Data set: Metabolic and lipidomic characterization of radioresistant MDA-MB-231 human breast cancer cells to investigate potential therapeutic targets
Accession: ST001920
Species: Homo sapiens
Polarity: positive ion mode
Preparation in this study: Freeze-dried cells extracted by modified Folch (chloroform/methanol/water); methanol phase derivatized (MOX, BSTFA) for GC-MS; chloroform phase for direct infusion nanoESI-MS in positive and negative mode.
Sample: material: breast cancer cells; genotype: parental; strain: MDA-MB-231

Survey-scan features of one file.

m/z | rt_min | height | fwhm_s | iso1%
623.2 | 0.55 | 1.6e4 | 10 | -
562.9 | 0.55 | 2.9e4 | 1 | -
625.2 | 0.55 | 2.4e4 | 6 | -
782.6 | 0.55 | 2.3e4 | 2 | -
832.6 | 0.55 | 2.1e4 | 5 | -
823.1 | 0.55 | 2.0e4 | 3 | 61
1036.8 | 0.55 | 1.8e4 | 2 | -
811.6 | 0.55 | 1.6e4 | 9 | -
594.2 | 0.55 | 2.6e4 | 5 | -
579.2 | 0.55 | 2.5e4 | 6 | -
593.3 | 0.55 | 2.5e4 | 10 | -
576.8 | 0.55 | 2.1e4 | 2 | -
1014.6 | 0.55 | 2.0e4 | 4 | 58
835.2 | 0.55 | 1.7e4 | 4 | 66
758.1 | 0.55 | 1.7e4 | 1 | -
581.0 | 0.55 | 1.6e4 | 2 | -
578.7 | 0.55 | 3.5e4 | 9 | -
733.7 | 0.55 | 2.6e4 | 2 | -
576.5 | 0.55 | 2.4e4 | 2 | -
816.9 | 0.55 | 2.0e4 | 1 | -
768.5 | 0.55 | 2.0e4 | 4 | -
628.3 | 0.55 | 2.0e4 | 2 | -
775.5 | 0.55 | 2.0e4 | 3 | -
792.6 | 0.55 | 2.0e4 | 9 | 68
592.4 | 0.55 | 1.9e4 | 2 | -
776.3 | 0.55 | 1.9e4 | 1 | -
808.7 | 0.55 | 1.8e4 | 2 | -
641.2 | 0.55 | 1.8e4 | 4 | -
585.4 | 0.55 | 1.8e4 | 2 | -
1071.2 | 0.55 | 1.8e4 | 11 | -
796.8 | 0.55 | 1.6e4 | 3 | -
1130.4 | 0.55 | 1.6e4 | 1 | -
794.9 | 0.55 | 1.6e4 | 1 | -
611.2 | 0.55 | 3.3e4 | 2 | -
782.7 | 0.55 | 2.6e4 | 0 | -
718.5 | 0.55 | 2.4e4 | 1 | -
762.3 | 0.55 | 2.1e4 | 1 | -
756.6 | 0.55 | 2.0e4 | 3 | -
565.3 | 0.55 | 1.8e4 | 3 | -
721.6 | 0.55 | 1.8e4 | 1 | -
1037.1 | 0.55 | 1.7e4 | 2 | -
1071.6 | 0.55 | 1.6e4 | 1 | -
1010.5 | 0.56 | 2.7e4 | 1 | -
1014.7 | 0.56 | 1.8e4 | 1 | 65
684.9 | 0.56 | 1.8e4 | 1 | -
985.6 | 0.56 | 1.8e4 | 1 | -
706.7 | 0.56 | 1.6e4 | 1 | -
748.6 | 0.56 | 1.6e4 | 3 | -
607.8 | 0.56 | 1.6e4 | 1 | -
777.4 | 0.56 | 1.6e4 | 1 | -
783.8 | 0.56 | 2.8e4 | 1 | -
759.7 | 0.56 | 2.3e4 | 1 | -
627.3 | 0.56 | 2.2e4 | 4 | -
794.6 | 0.56 | 2.2e4 | 1 | -
596.2 | 0.56 | 1.9e4 | 2 | -
629.2 | 0.56 | 1.7e4 | 2 | -
576.2 | 0.56 | 1.6e4 | 1 | -
590.5 | 0.56 | 1.6e4 | 2 | -
612.7 | 0.56 | 3.4e4 | 1 | 47
633.1 | 0.56 | 3.3e4 | 1 | 43
613.1 | 0.56 | 3.2e4 | 1 | -
614.4 | 0.56 | 3.1e4 | 1 | -
616.9 | 0.56 | 2.9e4 | 2 | 42
632.7 | 0.56 | 2.8e4 | 1 | 51
600.8 | 0.56 | 2.6e4 | 2 | 32
598.7 | 0.56 | 2.5e4 | 6 | 45
760.6 | 0.56 | 2.5e4 | 1 | -
614.2 | 0.56 | 2.3e4 | 5 | -
647.0 | 0.56 | 2.3e4 | 1 | 57
649.0 | 0.56 | 2.2e4 | 1 | -
631.2 | 0.56 | 2.2e4 | 4 | -
627.5 | 0.56 | 2.0e4 | 2 | -
610.1 | 0.56 | 2.0e4 | 1 | -
628.7 | 0.56 | 1.9e4 | 5 | -
645.0 | 0.56 | 1.9e4 | 1 | 61
631.8 | 0.56 | 1.9e4 | 1 | -
617.4 | 0.56 | 1.8e4 | 1 | -
648.7 | 0.56 | 1.8e4 | 1 | -
662.9 | 0.56 | 1.7e4 | 1 | -
629.8 | 0.56 | 1.6e4 | 1 | -
630.8 | 0.57 | 3.2e4 | 1 | 58
632.9 | 0.57 | 2.2e4 | 1 | 64
631.4 | 0.57 | 1.9e4 | 1 | -
630.2 | 0.57 | 1.8e4 | 2 | -
616.7 | 0.57 | 2.2e4 | 1 | -
624.7 | 0.57 | 2.0e4 | 1 | -
641.2 | 0.57 | 2.0e4 | 1 | -
761.9 | 0.58 | 2.9e4 | 1 | 70
721.1 | 0.58 | 2.5e4 | 1 | -
787.1 | 0.58 | 2.1e4 | 0 | -
782.9 | 0.58 | 1.6e4 | 1 | -
787.2 | 0.58 | 3.3e4 | 1 | 68
788.0 | 0.58 | 3.1e4 | 1 | -
735.4 | 0.58 | 2.7e4 | 0 | -
721.5 | 0.58 | 2.7e4 | 1 | -
759.5 | 0.58 | 2.6e4 | 0 | -
789.1 | 0.58 | 2.6e4 | 1 | 50
508.7 | 0.58 | 2.5e4 | 1 | -
747.3 | 0.58 | 2.4e4 | 1 | 54
509.1 | 0.58 | 2.1e4 | 1 | -
803.9 | 0.58 | 2.1e4 | 1 | -
1011.9 | 0.58 | 1.8e4 | 1 | -
786.4 | 0.59 | 3.5e4 | 1 | 67
758.6 | 0.59 | 2.7e4 | 1 | -
703.7 | 0.59 | 2.6e4 | 1 | 64
746.5 | 0.59 | 2.5e4 | 1 | -
808.5 | 0.59 | 2.4e4 | 1 | 49
754.8 | 0.59 | 2.3e4 | 1 | -
706.5 | 0.59 | 2.2e4 | 1 | 68
768.5 | 0.59 | 2.2e4 | 1 | -
720.1 | 0.59 | 2.1e4 | 1 | -
754.5 | 0.59 | 2.1e4 | 1 | -
785.5 | 0.59 | 1.8e4 | 1 | -
718.5 | 0.59 | 1.8e4 | 1 | -
784.9 | 0.59 | 1.7e4 | 1 | 49
707.2 | 0.59 | 1.6e4 | 1 | -
803.4 | 0.59 | 1.8e4 | 1 | -
802.9 | 0.59 | 1.7e4 | 1 | -
788.7 | 0.60 | 3.1e4 | 1 | -
783.8 | 0.60 | 3.0e4 | 1 | -
784.1 | 0.60 | 2.8e4 | 1 | -
748.0 | 0.60 | 2.0e4 | 1 | -
726.0 | 0.60 | 1.9e4 | 1 | -
785.9 | 0.60 | 1.9e4 | 1 | -
770.9 | 0.60 | 1.9e4 | 1 | -
579.6 | 0.60 | 1.7e4 | 1 | 45
528.9 | 0.60 | 1.7e4 | 1 | -
595.6 | 0.60 | 1.7e4 | 1 | -
1012.5 | 0.60 | 1.7e4 | 1 | 62
772.8 | 0.60 | 1.6e4 | 1 | -
806.8 | 0.60 | 1.6e4 | 1 | -
585.7 | 0.60 | 1.6e4 | 1 | 44
594.5 | 0.61 | 1.9e4 | 1 | -
608.3 | 0.61 | 1.6e4 | 1 | -
631.1 | 0.61 | 1.6e4 | 1 | -
810.1 | 0.61 | 3.5e4 | 1 | -
505.4 | 0.61 | 3.4e4 | 1 | -
585.3 | 0.61 | 3.4e4 | 1 | 49
523.3 | 0.61 | 3.4e4 | 1 | 39
772.4 | 0.61 | 3.1e4 | 1 | -
522.9 | 0.61 | 3.1e4 | 1 | 42
759.1 | 0.61 | 3.1e4 | 1 | -
835.6 | 0.61 | 3.1e4 | 1 | -
804.6 | 0.61 | 3.1e4 | 1 | 68
678.7 | 0.61 | 3.0e4 | 1 | 63
796.3 | 0.61 | 2.9e4 | 1 | 51
480.3 | 0.61 | 2.8e4 | 1 | -
521.2 | 0.61 | 2.8e4 | 1 | -
578.4 | 0.61 | 2.7e4 | 1 | -
773.4 | 0.61 | 2.7e4 | 1 | -
789.9 | 0.61 | 2.6e4 | 1 | -
834.0 | 0.61 | 2.6e4 | 1 | 61
798.9 | 0.61 | 2.5e4 | 1 | 69
584.8 | 0.61 | 2.5e4 | 1 | 59
836.1 | 0.61 | 2.4e4 | 1 | 58
766.3 | 0.61 | 2.4e4 | 1 | -
663.3 | 0.61 | 2.4e4 | 1 | -
721.9 | 0.61 | 2.4e4 | 1 | -
825.5 | 0.61 | 2.3e4 | 1 | -
800.4 | 0.61 | 2.3e4 | 1 | 74
605.4 | 0.61 | 2.2e4 | 1 | -
529.6 | 0.61 | 2.1e4 | 1 | -
812.0 | 0.61 | 2.1e4 | 1 | -
579.7 | 0.61 | 2.1e4 | 1 | 55
820.6 | 0.61 | 2.1e4 | 1 | -
817.4 | 0.61 | 2.1e4 | 1 | -
822.6 | 0.61 | 2.1e4 | 1 | 81
776.3 | 0.61 | 2.1e4 | 1 | -
481.6 | 0.61 | 2.0e4 | 1 | -
802.6 | 0.61 | 2.0e4 | 1 | 48
805.1 | 0.61 | 2.0e4 | 1 | -
800.8 | 0.61 | 2.0e4 | 1 | -
504.4 | 0.61 | 2.0e4 | 1 | -
692.5 | 0.61 | 1.9e4 | 1 | 49
763.2 | 0.61 | 1.9e4 | 1 | -
824.5 | 0.61 | 1.9e4 | 1 | -
537.9 | 0.61 | 1.9e4 | 1 | -
822.3 | 0.61 | 1.9e4 | 1 | -
579.4 | 0.61 | 1.8e4 | 2 | -
818.2 | 0.61 | 1.8e4 | 1 | 71
521.5 | 0.61 | 1.8e4 | 1 | -
823.1 | 0.61 | 1.8e4 | 1 | -
537.3 | 0.61 | 1.7e4 | 1 | 52
678.4 | 0.61 | 1.7e4 | 1 | -
719.2 | 0.61 | 1.7e4 | 1 | -
789.2 | 0.61 | 1.6e4 | 1 | -
799.6 | 0.61 | 1.6e4 | 1 | -
865.3 | 0.61 | 1.6e4 | 1 | -
520.9 | 0.61 | 1.6e4 | 1 | -
616.8 | 0.62 | 2.4e4 | 1 | 63
611.0 | 0.62 | 2.4e4 | 1 | 55
616.2 | 0.63 | 3.1e4 | 1 | -
633.1 | 0.63 | 2.9e4 | 1 | 49
507.0 | 0.63 | 2.8e4 | 1 | 32
599.2 | 0.63 | 2.7e4 | 1 | 59
614.0 | 0.63 | 2.6e4 | 1 | -
601.1 | 0.63 | 2.6e4 | 1 | 37
647.0 | 0.63 | 2.5e4 | 1 | 62
629.2 | 0.63 | 2.3e4 | 1 | -
645.2 | 0.63 | 2.2e4 | 1 | 62
647.5 | 0.63 | 2.2e4 | 1 | 64
630.5 | 0.63 | 2.1e4 | 1 | -
600.5 | 0.63 | 2.1e4 | 1 | 44
646.6 | 0.63 | 2.1e4 | 1 | -
649.2 | 0.63 | 2.0e4 | 1 | 29
598.3 | 0.63 | 1.8e4 | 1 | -
803.1 | 0.63 | 1.8e4 | 1 | 38
595.3 | 0.63 | 1.8e4 | 1 | 58
629.9 | 0.63 | 1.7e4 | 1 | -
627.5 | 0.63 | 1.7e4 | 1 | -
648.7 | 0.63 | 1.7e4 | 1 | -
609.0 | 0.63 | 1.7e4 | 1 | -
618.5 | 0.63 | 1.7e4 | 1 | 52
610.3 | 0.63 | 1.6e4 | 1 | -
787.1 | 0.63 | 1.6e4 | 1 | 78
505.0 | 0.63 | 1.6e4 | 2 | 50
594.6 | 0.63 | 1.6e4 | 1 | -
598.7 | 0.63 | 2.8e4 | 1 | 58
632.8 | 0.63 | 2.7e4 | 1 | 52
628.8 | 0.63 | 2.6e4 | 1 | -
610.8 | 0.63 | 2.6e4 | 1 | 51
631.6 | 0.63 | 2.5e4 | 1 | -
626.9 | 0.63 | 2.3e4 | 1 | 51
632.5 | 0.63 | 2.1e4 | 1 | 51
595.0 | 0.63 | 2.0e4 | 1 | 48
611.3 | 0.63 | 2.0e4 | 1 | 59
630.2 | 0.63 | 1.9e4 | 1 | -
608.6 | 0.63 | 1.8e4 | 1 | -
613.7 | 0.63 | 1.8e4 | 1 | -
578.9 | 0.63 | 1.8e4 | 1 | 36
585.1 | 0.63 | 1.7e4 | 1 | -
507.7 | 0.63 | 1.6e4 | 1 | -
644.9 | 0.63 | 1.6e4 | 1 | -
592.3 | 0.63 | 1.6e4 | 1 | -
808.7 | 0.64 | 3.3e4 | 1 | -
721.6 | 0.64 | 3.2e4 | 1 | -
756.7 | 0.64 | 3.2e4 | 0 | 50
810.7 | 0.64 | 3.2e4 | 1 | 65
725.9 | 0.64 | 3.1e4 | 1 | -
725.7 | 0.64 | 3.1e4 | 1 | -
718.8 | 0.64 | 2.9e4 | 1 | 43
743.8 | 0.64 | 2.8e4 | 1 | -
770.7 | 0.64 | 2.7e4 | 1 | 53
744.7 | 0.64 | 2.7e4 | 1 | 48
812.6 | 0.64 | 2.5e4 | 1 | -
774.7 | 0.64 | 2.4e4 | 1 | 38
772.7 | 0.64 | 2.4e4 | 1 | 57
1011.5 | 0.64 | 2.3e4 | 1 | 64
748.6 | 0.64 | 2.2e4 | 0 | -
780.7 | 0.64 | 2.2e4 | 1 | 52
728.7 | 0.64 | 2.2e4 | 1 | -
766.8 | 0.64 | 2.1e4 | 1 | 43
740.7 | 0.64 | 2.1e4 | 1 | -
796.7 | 0.64 | 2.0e4 | 1 | -
792.6 | 0.64 | 2.0e4 | 1 | -
790.5 | 0.64 | 2.0e4 | 1 | 75
798.7 | 0.64 | 2.0e4 | 1 | 55
806.6 | 0.64 | 1.9e4 | 1 | 65
752.7 | 0.64 | 1.8e4 | 1 | -
814.7 | 0.64 | 1.8e4 | 1 | 72
528.8 | 0.64 | 1.7e4 | 1 | -
794.7 | 0.64 | 1.6e4 | 1 | -
834.6 | 0.64 | 1.6e4 | 1 | 73
787.8 | 0.64 | 3.1e4 | 1 | -
735.0 | 0.64 | 2.8e4 | 0 | -
508.7 | 0.64 | 2.7e4 | 1 | -
509.4 | 0.64 | 2.3e4 | 0 | 48
759.9 | 0.64 | 2.3e4 | 1 | -
789.7 | 0.64 | 2.1e4 | 1 | -
785.6 | 0.64 | 1.8e4 | 1 | -
784.3 | 0.64 | 1.7e4 | 1 | -
786.0 | 0.64 | 1.7e4 | 1 | -
748.3 | 0.64 | 1.7e4 | 1 | -
508.2 | 0.64 | 1.6e4 | 1 | -
704.6 | 0.66 | 3.4e4 | 1 | 31
810.5 | 0.66 | 3.3e4 | 1 | 72
718.6 | 0.66 | 3.2e4 | 1 | 42
768.5 | 0.66 | 3.2e4 | 1 | 48
808.6 | 0.66 | 3.0e4 | 1 | 51
747.5 | 0.66 | 2.8e4 | 1 | 67
803.2 | 0.66 | 2.6e4 | 1 | 47
508.7 | 0.66 | 2.5e4 | 1 | 34
780.7 | 0.66 | 2.4e4 | 1 | 48
756.7 | 0.66 | 2.3e4 | 1 | 56
744.7 | 0.66 | 2.3e4 | 1 | 47
742.7 | 0.66 | 2.2e4 | 1 | 63
1011.5 | 0.66 | 2.2e4 | 1 | 85
585.1 | 0.66 | 2.2e4 | 1 | 38
794.6 | 0.66 | 2.1e4 | 1 | 28
774.5 | 0.66 | 2.1e4 | 1 | 49
802.4 | 0.66 | 2.1e4 | 1 | -
749.7 | 0.66 | 2.0e4 | 1 | -
585.4 | 0.66 | 2.0e4 | 1 | 37
770.6 | 0.66 | 2.0e4 | 1 | 28
789.4 | 0.66 | 2.0e4 | 1 | 46
742.4 | 0.66 | 1.9e4 | 1 | 35
806.6 | 0.66 | 1.9e4 | 0 | 64
480.7 | 0.66 | 1.9e4 | 1 | 11
790.7 | 0.66 | 1.8e4 | 1 | -
1011.0 | 0.66 | 1.8e4 | 1 | 102
801.1 | 0.66 | 1.8e4 | 1 | 70
802.7 | 0.66 | 1.8e4 | 1 | 80
725.6 | 0.66 | 1.7e4 | 1 | 65
504.7 | 0.66 | 1.7e4 | 1 | 39
800.6 | 0.66 | 1.7e4 | 1 | -
750.6 | 0.66 | 1.6e4 | 0 | -
792.4 | 0.66 | 1.6e4 | 1 | -
507.8 | 0.67 | 2.1e4 | 1 | -
734.8 | 0.67 | 1.9e4 | 1 | -
783.3 | 0.71 | 2.6e4 | 2 | 55
733.7 | 0.71 | 2.5e4 | 1 | 52
507.6 | 0.71 | 2.0e4 | 1 | -
508.3 | 0.71 | 2.0e4 | 1 | -
787.4 | 0.71 | 1.7e4 | 1 | 67
733.6 | 0.72 | 2.9e4 | 1 | -
783.5 | 0.72 | 2.6e4 | 1 | 52
787.6 | 0.72 | 1.9e4 | 1 | 70
507.5 | 0.72 | 1.8e4 | 1 | -
759.6 | 0.72 | 1.6e4 | 1 | 53
720.6 | 0.73 | 3.0e4 | 0 | -
734.6 | 0.73 | 2.8e4 | 0 | 57
725.7 | 0.73 | 2.7e4 | 1 | 54
742.6 | 0.73 | 2.2e4 | 1 | 46
756.6 | 0.73 | 2.1e4 | 1 | 43
786.5 | 0.73 | 2.1e4 | 1 | -
758.7 | 0.73 | 1.8e4 | 1 | -
706.7 | 0.73 | 1.8e4 | 0 | 51
746.7 | 0.73 | 1.7e4 | 0 | -
721.3 | 0.73 | 3.1e4 | 1 | 46
759.3 | 0.73 | 2.8e4 | 1 | -
707.3 | 0.73 | 2.4e4 | 1 | 41
704.6 | 0.73 | 2.3e4 | 1 | -
784.1 | 0.73 | 2.2e4 | 1 | -
755.4 | 0.73 | 2.1e4 | 2 | -
809.0 | 0.73 | 1.9e4 | 1 | 55
705.3 | 0.73 | 1.7e4 | 1 | -
757.2 | 0.73 | 1.7e4 | 1 | -
719.4 | 0.73 | 1.6e4 | 1 | -
787.4 | 0.74 | 2.5e4 | 1 | -
788.4 | 0.74 | 2.1e4 | 0 | -
735.7 | 0.75 | 1.9e4 | 1 | 43
758.7 | 0.75 | 3.4e4 | 1 | 58
788.6 | 0.75 | 3.2e4 | 1 | 61
706.7 | 0.75 | 2.6e4 | 1 | 47
810.6 | 0.75 | 2.6e4 | 1 | 50
703.6 | 0.75 | 2.4e4 | 1 | -
1012.3 | 0.75 | 2.4e4 | 1 | 66
742.7 | 0.75 | 2.1e4 | 1 | -
704.7 | 0.75 | 2.1e4 | 1 | 44
1011.0 | 0.75 | 2.0e4 | 2 | 89
754.8 | 0.75 | 1.9e4 | 1 | -
748.8 | 0.75 | 1.9e4 | 1 | 47
721.6 | 0.75 | 1.8e4 | 1 | 45
480.8 | 0.75 | 1.6e4 | 1 | -
774.6 | 0.75 | 1.6e4 | 2 | -
719.7 | 0.75 | 1.6e4 | 1 | -
718.7 | 0.76 | 3.4e4 | 1 | 47
725.7 | 0.76 | 3.1e4 | 1 | -
790.5 | 0.76 | 2.9e4 | 1 | 34
742.6 | 0.76 | 2.7e4 | 1 | 52
1011.5 | 0.76 | 2.7e4 | 1 | 66
748.6 | 0.76 | 2.7e4 | 1 | -
726.6 | 0.76 | 2.6e4 | 1 | 33
780.5 | 0.76 | 2.6e4 | 1 | 71
718.4 | 0.76 | 2.5e4 | 1 | 65
772.6 | 0.76 | 2.3e4 | 1 | 57
814.8 | 0.76 | 2.2e4 | 1 | 33
806.6 | 0.76 | 2.2e4 | 2 | 39
770.6 | 0.76 | 2.2e4 | 1 | 64
813.6 | 0.76 | 2.2e4 | 2 | 54
730.6 | 0.76 | 2.1e4 | 1 | 58
811.3 | 0.76 | 2.0e4 | 1 | -
812.5 | 0.76 | 2.0e4 | 1 | 60
740.6 | 0.76 | 1.9e4 | 1 | -
796.5 | 0.76 | 1.9e4 | 1 | 37
784.2 | 0.76 | 1.8e4 | 1 | -
744.5 | 0.76 | 1.8e4 | 2 | -
789.6 | 0.76 | 1.8e4 | 1 | -
728.3 | 0.76 | 1.7e4 | 2 | 56
804.6 | 0.76 | 1.7e4 | 1 | -
719.3 | 0.76 | 1.7e4 | 1 | -
794.6 | 0.76 | 1.6e4 | 1 | 75
834.4 | 0.76 | 1.6e4 | 1 | 53
754.7 | 0.77 | 3.3e4 | 1 | 46
810.6 | 0.77 | 2.7e4 | 1 | 51
766.6 | 0.77 | 1.9e4 | 1 | 58
752.5 | 0.77 | 1.6e4 | 1 | 53
508.7 | 0.77 | 1.6e4 | 1 | -
759.6 | 0.77 | 2.2e4 | 1 | -
783.0 | 0.78 | 2.9e4 | 1 | -
787.0 | 0.78 | 2.3e4 | 1 | -
721.1 | 0.78 | 2.3e4 | 1 | -
735.1 | 0.78 | 2.2e4 | 1 | -
759.2 | 0.78 | 2.1e4 | 1 | -
747.1 | 0.78 | 1.9e4 | 1 | -
789.0 | 0.78 | 1.6e4 | 1 | -
734.5 | 0.79 | 2.8e4 | 1 | -
706.3 | 0.79 | 2.5e4 | 1 | 51
754.7 | 0.79 | 2.4e4 | 1 | -
754.4 | 0.79 | 2.4e4 | 1 | -
